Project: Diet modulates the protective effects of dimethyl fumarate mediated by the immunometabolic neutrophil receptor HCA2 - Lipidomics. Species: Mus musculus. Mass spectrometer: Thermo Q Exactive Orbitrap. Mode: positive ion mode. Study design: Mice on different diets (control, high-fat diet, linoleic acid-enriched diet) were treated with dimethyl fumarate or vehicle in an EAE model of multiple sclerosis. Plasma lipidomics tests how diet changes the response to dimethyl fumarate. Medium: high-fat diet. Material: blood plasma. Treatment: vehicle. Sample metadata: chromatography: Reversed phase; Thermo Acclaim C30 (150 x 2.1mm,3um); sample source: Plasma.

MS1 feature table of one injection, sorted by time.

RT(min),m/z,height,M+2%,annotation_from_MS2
21.27,864.800,2.0e7,20,
21.27,1346.177,1.2e7,52,
21.32,695.573,3.1e8,12,
21.32,1368.156,6.9e7,55,
21.32,1351.205,1.2e7,-,
21.36,716.633,2.4e8,14,
21.36,1389.218,1.3e8,60,
21.36,721.588,6.8e7,-,
21.36,631.566,2.7e7,12,
21.41,904.833,1.0e9,21,
21.41,878.817,4.9e8,20,TG 52:1; C55H104O6 [M+NH4]+
21.41,930.847,3.4e8,23,
21.41,909.787,1.1e8,22,C57H106NaO6+
21.41,605.550,7.6e7,11,
21.41,704.633,6.4e7,14,
21.41,883.772,5.7e7,19,C55H104O6 [M+Na]+
21.41,852.801,5.4e7,-,
21.41,383.366,4.5e7,-,C28H47+
21.41,935.802,4.0e7,-,
21.41,579.534,2.8e7,-,
21.41,982.875,1.1e7,-,
21.46,1289.189,4.7e8,-,
21.46,1263.172,9.0e7,40,
21.46,1339.201,6.4e7,-,
21.46,640.602,5.1e7,10,
21.46,991.920,1.8e7,-,
21.46,1353.214,1.7e7,-,
21.46,1296.149,1.4e7,-,
21.50,1315.205,2.3e9,50,C90H156NO4+
21.50,666.618,1.8e9,12,CE 18:2; C45H76O2 [M+NH4]+
21.50,1963.786,2.3e8,109,
21.50,1017.936,1.4e8,31,
21.50,1937.770,7.0e7,100,
21.50,956.863,5.1e7,-,TG 58:4; C61H110O6 [M+NH4]+
21.50,649.592,2.3e7,-,
21.50,1368.233,2.1e7,22,
21.50,2613.374,2.0e7,61,
21.50,369.375,1.2e7,-,
21.50,369.370,1.1e7,-,
21.55,1298.178,3.5e7,54,C90H153O4+
21.55,719.652,1.3e7,-,
21.55,287.273,1.1e7,-,
21.55,694.640,1.1e7,-,
21.60,671.573,1.8e8,-,
21.60,1320.156,8.1e7,51,
21.60,1968.736,2.3e7,106,
21.64,1329.218,7.7e7,-,
21.64,680.633,3.9e7,-,
21.64,383.367,3.8e7,-,
21.64,1335.175,1.3e7,28,
21.64,862.822,1.3e7,-,C55H108NO5+
21.69,906.848,8.7e7,21,
21.69,1303.209,4.4e7,52,
21.69,685.589,1.4e7,-,
21.69,1278.191,1.1e7,-,
21.73,958.880,1.8e8,25,TG 58:3; C61H112O6 [M+NH4]+
21.73,932.864,1.3e8,22,TG 56:2; C59H110O6 [M+NH4]+
21.73,1344.234,3.6e7,-,
21.73,694.649,3.2e7,14,
21.73,397.382,3.1e7,4,
21.73,963.835,2.5e7,-,
21.73,880.832,2.0e7,-,
21.73,937.819,1.8e7,-,
21.73,699.604,1.6e7,-,
21.79,984.895,5.8e7,-,TG 60:4; C63H114O6 [M+NH4]+
21.83,1326.278,7.4e8,48,
21.83,1976.885,1.6e8,109,
21.83,675.677,1.4e8,13,
21.83,1331.229,5.1e7,-,
21.83,1026.995,4.2e7,28,
21.83,1986.933,3.2e7,-,
21.83,1981.822,2.4e7,-,
21.83,1989.872,1.8e7,-,
21.83,1332.314,1.7e7,-,
21.88,369.351,1.0e9,4,
21.88,1319.237,8.9e8,49,
21.88,668.634,3.6e8,13,
21.88,1019.952,1.0e8,30,
21.88,1324.189,6.0e7,54,
21.88,673.589,5.5e7,13,
21.88,1302.209,4.2e7,-,
21.88,1309.250,3.0e7,50,
21.88,1973.848,2.6e7,-,
21.88,1974.781,2.2e7,-,
21.93,1293.221,4.5e8,47,
21.93,1300.263,1.2e8,43,
21.93,1943.818,9.2e7,107,
21.93,1950.875,4.1e7,-,
21.93,1276.194,3.4e7,47,
21.93,1948.764,2.1e7,65,
21.93,1926.860,2.0e7,-,
21.93,1955.808,1.3e7,-,
21.97,1267.205,1.3e8,44,
21.97,1917.802,8.0e7,101,
21.97,1298.174,4.6e7,46,
21.97,642.618,4.1e7,13,
21.97,1891.787,3.9e7,-,
21.97,934.879,3.2e7,23,
21.97,1333.243,2.6e7,38,
21.97,1250.177,2.4e7,50,
21.97,1922.750,2.3e7,87,
22.02,960.895,6.1e7,-,TG 58:2; C61H114O6 [M+NH4]+
22.02,986.911,5.2e7,-,
22.02,1307.233,2.8e7,-,
22.02,690.618,2.5e7,15,
22.02,874.785,2.1e7,-,
22.02,1272.160,2.1e7,47,
22.02,900.800,1.6e7,-,
22.02,898.785,1.5e7,-,
22.02,876.800,1.4e7,-,
22.02,383.366,1.3e7,-,
22.02,1281.221,1.2e7,77,
22.02,908.864,1.2e7,-,TG 54:0; C57H110O6 [M+NH4]+
22.02,1896.738,1.1e7,-,
22.26,988.928,2.0e7,24,TG 60:2; C63H118O6 [M+NH4]+
22.26,962.913,1.9e7,24,
22.31,1323.270,4.2e7,48,
22.31,1328.223,2.6e7,48,
22.31,1980.835,1.2e7,100,
22.31,1975.883,1.2e7,99,
